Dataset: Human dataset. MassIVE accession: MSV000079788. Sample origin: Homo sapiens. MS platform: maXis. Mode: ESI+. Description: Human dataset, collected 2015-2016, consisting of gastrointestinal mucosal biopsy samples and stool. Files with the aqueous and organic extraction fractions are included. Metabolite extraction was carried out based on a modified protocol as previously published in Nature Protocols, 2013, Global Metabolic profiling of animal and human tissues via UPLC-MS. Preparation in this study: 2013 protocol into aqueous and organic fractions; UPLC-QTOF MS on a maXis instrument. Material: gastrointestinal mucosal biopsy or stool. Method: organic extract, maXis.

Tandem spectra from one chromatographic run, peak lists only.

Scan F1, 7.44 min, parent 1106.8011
808.5587	100
809.5615	59
749.4886	29
625.4998	25
750.4926	17
146.9799	17
810.5643	13
626.4985	8
603.5142	4
627.5103	4
782.5275	4
184.0711	4
723.4890	3
807.2294	3
811.5664	3
749.3437	2
769.2540	2
787.5762	2
935.0497	2
751.4956	2
698.3129	2
469.2645	2
809.4374	2
810.6639	2
158.9773	2
524.3496	2
465.2182	2
482.3716	2

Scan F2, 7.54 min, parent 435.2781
169.0238	100
112.9991	53
433.2846	11
163.0126	6
184.0696	4
151.0111	4
94.9879	4
321.2382	4
95.0859	3
337.2016	3
210.0365	3
111.0796	3
187.0050	3
295.1843	3
133.0994	3
216.9748	3
171.0097	3
170.9265	3
196.9353	3
205.0736	3
375.1941	3
136.9251	3
207.1740	3
267.2582	3
202.9924	3
320.1983	3
170.0247	2
173.0223	2

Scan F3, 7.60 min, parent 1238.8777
184.0737	100
786.5934	40
787.5963	22
185.0773	7
788.5995	6
782.5582	3
783.5635	2

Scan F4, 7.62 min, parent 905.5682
341.2991	100
169.0242	95
435.2776	40
342.3013	24
112.9991	14
436.2797	14
187.0345	8
170.0270	6
184.0705	4
171.0268	3
437.2842	2
305.9743	2

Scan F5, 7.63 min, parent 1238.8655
184.0713	100
786.5840	37
787.5867	23
185.0735	6
788.5895	5
782.5510	3

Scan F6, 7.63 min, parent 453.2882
341.2992	100
169.0242	97
112.9993	63
342.3026	19
187.0342	9
170.0274	5
109.0999	4
285.2742	3
343.3039	3

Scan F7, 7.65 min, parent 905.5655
341.2976	100
169.0236	94
435.2769	37
342.3007	26
112.9983	10
187.0328	9
436.2797	9
170.0262	9
184.0708	4
437.2868	2
341.3891	2
267.2621	2

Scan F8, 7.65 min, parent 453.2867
169.0238	100
341.2982	88
112.9989	58
342.3011	19
187.0337	7
170.0270	6
109.0998	4
343.3038	3
267.2640	2
171.0298	2

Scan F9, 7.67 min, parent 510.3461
369.3293	100
370.3312	33
169.0220	22
341.2984	22
338.3353	21
112.9987	7
371.3347	6
155.0081	6
216.0608	5
339.3463	5
173.0189	5
95.0856	4
142.0278	4
125.1291	4
295.2942	4
187.0349	3
123.1167	3
184.0750	3
449.2852	3
111.1154	3
98.9826	3
342.3055	3
330.1868	3
370.4012	3
91.0515	3
369.3812	3
255.2268	2
156.0125	2

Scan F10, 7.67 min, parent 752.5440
361.2666	100
362.2695	39
392.2858	35
169.0241	32
184.0705	27
389.2970	27
307.2970	22
393.2887	21
611.5266	17
605.3855	15
341.2968	15
475.2729	14
129.0525	14
204.1757	13
135.1150	13
145.0998	13
294.3122	12
119.0854	12
105.0715	11
435.2825	11
175.1468	11
578.5115	11
203.1760	11
363.2777	10
390.3017	10
133.0990	10
612.5236	10
476.2749	9

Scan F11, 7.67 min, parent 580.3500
395.3446	100
408.3398	27
396.3481	27
321.3088	23
155.0098	23
173.0186	20
186.0140	9
98.9848	8
133.0622	7
409.3411	6
509.2478	6
475.2993	6
150.9467	5
135.1197	5
111.1175	5
168.0018	5
95.0828	5
260.0505	5
397.3574	5
341.2996	5
149.1289	4
491.2347	4
120.0942	4
322.3068	4
477.2137	4
362.3364	4
121.1005	4
397.3035	4

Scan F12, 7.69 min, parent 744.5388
603.5223	100
604.5258	53
184.0711	16
605.5307	12
109.1002	6
337.2676	5
263.2343	5
306.2748	4
267.2649	4
606.5303	4
95.0847	4
341.2982	4
123.1163	3
135.1183	2
137.1311	2

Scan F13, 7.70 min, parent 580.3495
395.3448	100
396.3489	36
155.0089	25
408.3387	20
173.0188	18
321.3074	18
98.9838	13
580.3453	7
409.3406	7
322.3132	7
397.3513	7
301.1340	6
475.3122	6
109.1003	5
106.0483	5
123.1162	4
137.1299	4
184.0699	4
260.0546	4
95.0880	4
149.1294	4
193.1934	3
168.0014	3
439.3312	3
97.1020	3
205.1992	3
163.1475	3
302.1430	3

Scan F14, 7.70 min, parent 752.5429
361.2668	100
362.2710	30
341.2980	27
392.2859	25
184.0720	20
307.2924	20
389.2986	18
611.5320	15
294.3083	14
169.0228	14
203.1766	13
121.0995	13
133.1003	12
612.5286	11
131.0847	11
163.1444	11
475.2701	11
145.0991	10
363.2795	10
245.2160	9
605.3849	8
105.0701	8
390.2970	8
117.0680	8
147.1155	7
164.1476	7
119.0835	7
305.2751	7

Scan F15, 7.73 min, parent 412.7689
337.1989	100
319.1898	63
338.2013	26
339.2113	24
163.0133	21
341.2307	17
321.2025	16
320.1888	12
355.2134	9
164.0125	9
359.2400	9
224.0944	9
192.9556	8
184.0700	8
323.2206	8
125.0001	8
331.2164	8
341.1928	7
343.1919	7
198.9601	6
356.2114	6
365.2313	6
377.2143	6
301.1341	6
239.1702	6
166.0606	5
315.8295	5
98.9821	5

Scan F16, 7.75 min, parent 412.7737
337.2012	100
319.1909	52
339.2162	18
125.0009	16
163.0150	14
341.2363	11
321.2078	11
338.2047	11
355.2106	11
118.9226	10
320.1934	10
337.2419	10
323.2212	10
341.1875	9
184.0729	8
166.0611	8
136.9311	7
325.2057	7
165.0952	7
340.2173	7
231.0834	7
110.0711	6
210.9682	6
216.9856	6
298.1420	6
197.0318	6
342.2377	6
272.1433	6

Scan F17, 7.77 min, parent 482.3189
341.3014	100
310.3080	27
342.3025	20
421.2565	12
209.1636	12
198.0491	11
113.0002	11
315.1584	11
400.1090	10
479.3152	10
182.0334	10
284.7560	10
121.1020	10
197.9261	10
395.8541	10
163.1523	10
237.9906	10
355.2900	10
400.9524	10
169.0985	9
243.1329	9
281.0716	9
285.2874	9
371.2238	9
403.0563	9
189.1304	9
193.9362	9
336.1689	9

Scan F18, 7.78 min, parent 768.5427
184.0728	100
629.5392	37
627.5281	24
341.3029	22
164.0068	15
628.5275	14
723.4859	10
766.5215	10
478.3346	8
604.5248	7
603.5294	7
765.5241	7
120.9710	6
507.2312	6
342.3048	6
119.0846	6
169.0184	5
331.3030	5
630.5523	5
249.2614	5
95.0848	5
311.3062	5
626.5126	5
341.2172	5
161.1350	5
573.3306	5
96.0895	5
111.1184	5

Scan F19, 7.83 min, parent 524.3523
184.0683	100
341.2924	24
185.0725	16
104.1036	16
258.0994	15
524.3574	12
319.1858	12
506.3396	11
354.2828	11
507.3490	10
166.0566	10
337.1926	10
521.3245	9
341.1900	9
342.3181	8
267.2780	8
384.8091	7
306.9019	7
249.2550	7
226.0203	6
303.1250	6
280.9377	6
182.1467	6
327.8193	6
422.0895	6
312.0934	6
181.0137	6
184.8852	6

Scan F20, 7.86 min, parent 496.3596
184.0688	100
155.0043	27
356.3467	19
104.1054	19
313.2674	19
185.0712	18
124.9960	17
355.3503	17
453.3770	12
493.2482	12
98.9846	12
230.8553	11
195.0383	11
67.0350	11
153.0161	11
164.1432	11
182.0324	11
277.0911	10
228.9836	10
478.3684	10
186.0746	10
321.9955	9
401.2069	9
453.3161	9
124.0169	9
258.1039	9
321.1115	9
323.2237	9

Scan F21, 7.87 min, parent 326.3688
326.3689	100
186.2157	34
267.1574	6
187.2206	5
153.0481	4
261.8899	4
322.2060	3
235.8898	3
107.0453	3
280.1668	3
158.1956	3
184.1978	3
52.9855	3
194.0125	3
227.9351	3
224.1219	3
241.0836	3
109.0951	2
224.8545	2
293.0068	2
139.0240	2
118.9649	2
188.2173	2
139.9843	2
159.1095	2
211.0667	2
280.1069	2
137.1414	2

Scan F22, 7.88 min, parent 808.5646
184.0710	100
146.9799	83
808.5645	75
625.5027	51
749.4895	44
626.5048	20
603.5215	20
750.4938	18
604.5251	11
627.5166	9
749.5740	4
751.4971	4
185.0755	4
506.3519	4
465.2269	4
502.3193	3
147.9843	3
605.5245	3
123.1152	3
124.9994	3
95.0862	3
267.2650	2

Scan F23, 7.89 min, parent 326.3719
326.3713	100
186.2187	36
285.1706	7
184.1994	7
187.2216	6
267.1566	5
109.1003	4
144.9943	4
175.1413	4
274.9044	4
202.1606	4
286.0928	4
151.1424	4
176.9822	4
89.9828	4
156.9969	3
168.9933	3
201.0345	3
141.0058	3
185.0718	3
107.0854	3
153.0865	3
184.8907	3
134.1057	3
126.9663	3
131.1095	3
130.9980	3
97.0163	3

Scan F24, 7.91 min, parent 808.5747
146.9818	100
808.5735	80
184.0729	79
625.5096	78
749.5003	51
626.5118	31
750.5030	29
603.5294	27
604.5321	13
751.5054	9
465.2330	8
627.5219	5
123.1163	4
605.5331	4
164.9918	4
185.0742	4
506.3543	4
502.3203	4
109.1024	4
752.5120	3
124.9981	3
263.2393	3
341.3039	3
147.9862	3
466.2385	2
362.1740	2
806.5500	2
137.1341	2

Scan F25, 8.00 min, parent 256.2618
256.2609	100
125.0955	9
157.0984	9
230.9146	9
201.2003	9
128.0383	9
147.0448	9
191.1369	9
239.8342	8
133.9715	8
172.1706	8
107.0845	8
144.0928	8
145.0989	8
149.0959	8
214.1318	8
151.1123	8
149.1323	8
198.1835	8
140.0366	7
185.1354	7
191.8878	7
154.9853	7
135.8717	7
136.9279	7
137.1094	7
152.1501	7
234.0514	7

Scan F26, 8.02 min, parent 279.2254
149.0215	100
95.0863	19
149.1303	16
121.0268	16
219.0486	15
150.0204	11
150.9437	11
113.1394	10
125.0645	10
123.1147	10
152.1525	10
159.1127	10
161.0316	9
98.0405	9
109.1064	9
131.0815	9
133.1021	9
147.1099	9
154.0661	9
107.0848	9
105.0704	8
187.1451	8
91.0546	8
154.9413	8
225.1627	8
149.0916	8
158.9974	8
174.9066	8

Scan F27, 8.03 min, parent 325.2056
186.2196	100
114.9202	66
123.1381	60
124.0773	55
138.9801	52
163.1294	51
109.0997	50
173.0658	50
188.2264	50
267.1477	49
147.1219	48
228.8854	48
151.0268	47
210.0467	46
145.0989	44
162.9873	44
215.8869	44
116.0609	44
187.2201	44
224.0545	43
132.9795	41
258.1347	41
210.8749	40
192.0389	40
193.1147	40
258.8793	40
172.9507	39
125.1268	38

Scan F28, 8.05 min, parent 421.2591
155.0068	100
184.0680	85
163.0118	57
188.9999	47
98.9828	46
339.2150	44
334.1590	42
109.0984	31
190.9941	29
149.0221	28
148.9876	27
155.0371	27
185.0682	24
141.0153	24
165.0113	24
183.0214	23
211.0245	23
326.1299	22
256.0160	21
321.2052	21
359.2215	21
172.9843	21
167.0384	20
176.9839	20
203.0126	20
171.0267	19
241.0816	18
164.0166	18

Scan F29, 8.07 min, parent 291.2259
179.1043	100
161.0940	17
180.1028	15
291.2263	8
109.1022	7
118.9247	7
135.1109	7
146.9995	6
115.9645	6
218.0854	6
189.1581	6
235.1606	6
187.1106	6
230.0906	6
258.8834	6
145.1017	6
192.8668	6
125.9735	5
136.9284	5
158.9904	5
203.1790	5
219.1670	5
191.1398	5
217.1559	5
275.2237	5
107.0441	5
217.1149	5
236.1665	5

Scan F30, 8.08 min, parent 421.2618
155.0072	100
163.0106	94
174.9863	48
333.1598	46
339.2145	46
137.1309	45
95.0849	41
98.9810	39
334.1635	39
176.9920	37
184.0691	37
211.0237	36
185.0433	35
157.0123	33
179.0092	33
357.2140	33
124.9960	30
186.9882	29
184.9794	28
311.2953	28
225.0391	27
170.9913	26
199.9983	25
333.2373	25
112.9918	24
191.0162	24
116.9646	24
238.0673	24

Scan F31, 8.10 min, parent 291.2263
179.1033	100
161.0935	19
180.1042	14
148.0885	13
95.0472	10
120.9514	8
143.0951	8
120.0851	7
103.0532	7
109.1334	7
145.0994	7
205.0477	7
245.1488	7
229.9521	7
105.0647	6
235.0896	6
189.1227	6
193.0215	6
289.2480	6
133.0855	6
149.0236	6
167.0949	6
145.9026	6
236.1682	6
224.0286	6
111.0899	6
162.9803	6
165.9603	6

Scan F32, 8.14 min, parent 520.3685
348.3573	100
366.3676	43
349.3603	22
520.3680	20
155.0085	14
184.0737	11
502.3574	11
446.3356	9
367.3703	7
350.3596	5
198.0488	4
233.1479	3
447.3371	3
98.9846	3
104.1072	3
331.3296	3
109.1014	3
182.1828	3
132.0177	2
503.3565	2
278.2714	2
264.2702	2
448.3436	2
504.3423	2

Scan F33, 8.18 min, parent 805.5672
625.5111	100
146.9826	77
749.5010	68
184.0739	68
603.5349	31
750.5076	19
626.5173	19
502.3234	11
506.3570	10
619.5582	9
504.3419	9
605.5377	7
604.5382	6
467.2578	5
620.5612	5
465.2299	5
95.0879	5
124.9996	4
185.0746	4
751.5626	4
459.2265	4
245.2212	4
147.9880	4
265.2507	4
625.6161	4
102.0806	3
507.3587	3
350.1509	3

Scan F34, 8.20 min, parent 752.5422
361.2664	100
362.2719	27
392.2835	23
307.2948	21
184.0699	18
294.3113	17
203.1769	16
389.2977	12
133.0988	11
149.1305	11
611.5242	9
129.0545	8
612.5314	8
330.2747	8
269.2202	8
119.0851	7
123.1146	7
393.2909	7
287.2293	7
363.2748	6
135.1140	6
466.3169	6
295.3168	6
159.1182	6
259.2417	6
105.0681	6
171.1151	6
147.1180	6

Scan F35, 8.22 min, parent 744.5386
603.5225	100
604.5253	44
184.0704	16
605.5300	13
263.2332	9
306.2744	6
267.2619	6
109.1001	5
337.2693	4
341.2983	4
123.1148	4
95.0839	4
151.1466	3
606.5358	3
137.1317	3
149.1292	2
161.1302	2
175.1476	2
147.1135	2
319.2546	2

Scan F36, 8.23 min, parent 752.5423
361.2666	100
362.2704	32
392.2850	31
184.0717	26
389.2980	21
611.5278	16
203.1778	15
307.2910	13
269.2222	12
157.1012	12
294.3111	10
107.0853	9
147.1123	9
287.2287	9
131.0843	9
308.2945	8
149.1300	8
145.0975	8
393.2831	8
119.0858	7
105.0687	7
363.2759	7
185.0751	6
133.0990	6
577.5095	6
121.1001	6
330.2688	6
95.0845	6

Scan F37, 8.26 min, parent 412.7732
337.2026	100
319.1939	71
163.0155	22
124.9984	15
339.2100	13
359.2450	12
321.2053	12
320.1938	12
323.2225	11
338.2033	11
121.0994	9
355.2190	8
162.9465	8
185.0738	7
341.1908	7
281.1565	7
229.1086	7
183.8535	6
201.0818	6
154.9418	6
166.0680	6
110.9752	5
193.1232	5
197.1326	5
314.1992	5
161.0669	5
91.9421	5
109.1019	5

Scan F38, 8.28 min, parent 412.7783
337.2046	100
319.1936	100
338.2133	31
355.2193	20
321.2058	17
181.0268	16
192.9602	14
357.2312	13
359.2475	12
184.0733	12
258.0422	12
339.2209	12
163.0172	11
340.2177	10
162.9498	9
108.0937	9
110.9791	9
271.1754	8
133.0287	8
136.9301	8
262.1358	8
271.0117	8
197.0675	7
348.2398	7
125.0031	7
278.1095	7
191.0781	7
319.0514	7

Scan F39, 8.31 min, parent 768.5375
184.0711	100
629.5362	47
627.5223	35
341.2990	23
628.5253	21
630.5413	16
120.9646	12
164.0062	12
119.0836	10
342.3038	9
203.1764	9
625.5045	8
127.1460	7
603.5240	7
91.0547	7
125.0049	7
339.2789	7
626.5096	6
204.0821	6
766.5336	6
133.0997	6
195.0010	6
604.5162	6
267.2660	5
136.0421	5
631.5537	5
723.4722	5
768.5286	5

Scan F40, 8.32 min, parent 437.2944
169.0239	100
113.0008	86
313.1656	13
150.9817	12
137.1270	11
123.1149	11
198.9495	10
125.0034	10
131.9809	10
64.9563	10
344.2655	10
306.1143	10
435.3000	10
107.0652	10
224.9560	10
102.0654	9
223.9941	9
170.0326	9
216.0425	9
338.2106	9
117.0426	9
189.0635	9
210.0234	9
241.0653	9
267.2878	9
194.9993	9
191.0035	8
97.1008	8

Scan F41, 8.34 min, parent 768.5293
184.0688	100
629.5289	38
627.5154	24
628.5201	23
341.2967	20
630.5359	17
625.4993	12
164.0050	11
185.0747	9
766.5139	9
93.0699	9
267.2576	7
723.4694	6
626.4915	6
332.2754	6
263.2450	5
194.9995	5
342.3015	5
120.9665	5
330.2652	5
215.1729	4
204.0852	4
306.2703	4
339.2829	4
130.0702	4
161.1344	4
97.0976	4
152.1499	4

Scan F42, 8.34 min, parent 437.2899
112.9980	100
169.0239	93
185.0053	15
184.0675	14
334.2008	13
298.0197	12
115.0059	10
149.1351	9
126.1110	9
172.9840	9
252.0923	9
258.1464	9
170.0208	8
274.1049	8
364.2560	8
365.0303	8
184.9842	8
171.0337	8
160.9855	8
299.1841	8
170.0399	8
181.0469	8
210.0343	8
195.9639	8
139.0194	8
396.8039	8
341.2177	7
325.2641	7

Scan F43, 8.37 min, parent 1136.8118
808.5616	100
809.5625	54
749.4861	30
146.9796	21
625.4968	16
750.4913	12
810.5649	11
626.5001	9
603.5223	6
751.4885	5
811.5646	4
605.5294	4
809.3555	3
465.2283	3
806.5461	3
782.5556	2
624.4594	2
604.5222	2
619.2202	2
809.6854	2

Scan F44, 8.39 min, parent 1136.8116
808.5605	100
809.5633	46
749.4865	28
146.9789	24
810.5656	18
625.5021	14
750.4954	11
626.5037	8
603.5203	6
811.5703	6
782.5450	3
184.0639	3
465.2228	3
808.6819	2
809.7542	2
724.4546	2
812.6193	2

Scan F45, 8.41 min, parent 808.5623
184.0699	100
146.9796	66
808.5614	49
625.5005	40
749.4887	33
603.5178	21
626.5026	18
750.4930	17
604.5228	9
627.5112	5
185.0717	4
751.4933	4
263.2335	4
465.2273	3
605.5308	3
502.3157	2
164.9885	2
123.1168	2
124.9991	2
443.2416	2
467.2386	2
524.2986	2

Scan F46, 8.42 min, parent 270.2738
270.2729	100
116.1036	11
121.0982	7
102.0918	6
109.0980	6
149.0937	6
178.9359	6
161.0142	5
144.9555	5
173.1263	5
216.1433	5
123.1140	5
142.9903	5
111.1148	5
145.0609	5
145.0944	5
212.9204	5
223.8705	5
238.0793	5
186.9989	5
111.0750	4
118.9852	4
148.9870	4
189.1551	4
196.1209	4
136.9306	4
147.1132	4
128.1062	4

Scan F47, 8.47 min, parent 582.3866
397.3742	100
398.3789	34
155.0157	27
173.0237	19
98.9873	11
525.1912	9
410.3759	8
411.3700	7
477.3432	6
260.0583	5
323.3317	4
341.3475	4
469.1259	4
399.3834	4
506.3546	4
296.6974	3
110.1077	3
478.3465	3
526.1895	3
168.0092	3
261.0674	3
321.1097	3
418.1849	3
153.1688	3
325.2585	3
135.1235	3
161.0161	3
242.0453	3

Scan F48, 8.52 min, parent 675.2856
675.2845	100
184.0745	12
409.1778	8
289.0963	4
463.2752	3
369.1833	3
471.1311	3
349.1704	3
182.0955	3
183.1216	3
325.1577	3
367.1934	3
655.3000	3
170.0850	2
645.0270	2
325.2258	2
366.1611	2
411.1771	2
492.9397	2
561.1922	2
216.0710	2
261.2599	2
391.3100	2
570.7160	2
275.0735	2
326.2483	2
368.2090	2
397.3651	2

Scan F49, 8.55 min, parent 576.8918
337.2023	100
506.3526	77
319.1913	55
338.2029	47
341.2306	32
507.3639	30
447.2887	24
320.1964	19
355.2056	18
184.0737	17
124.9999	14
119.0845	14
502.3178	14
504.3354	13
575.3687	12
163.0147	11
223.9571	11
382.2151	10
306.2244	10
164.0245	10
181.0346	10
171.9095	9
481.0579	9
171.0974	9
412.7762	9
155.1784	9
255.1078	9
321.1914	9

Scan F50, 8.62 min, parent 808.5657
146.9805	100
625.5029	63
808.5647	60
749.4919	45
184.0710	37
603.5208	28
626.5052	25
750.4955	20
604.5244	10
627.5099	6
465.2283	5
751.4969	4
147.9834	3
605.5270	3

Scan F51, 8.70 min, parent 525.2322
525.2316	100
184.0719	17
391.1598	10
124.9993	4
151.1174	3
507.3481	3
392.1573	3
336.0964	3
425.0668	3
341.3068	3
347.2954	2
387.2824	2
449.1885	2
485.2738	2
241.0703	2
320.7161	2
486.2802	2
314.1115	2
337.1951	2
463.8885	2
151.1490	2
165.0955	2
173.0242	2
144.1022	2
291.2261	2
154.9507	2
155.0104	2
269.1736	2
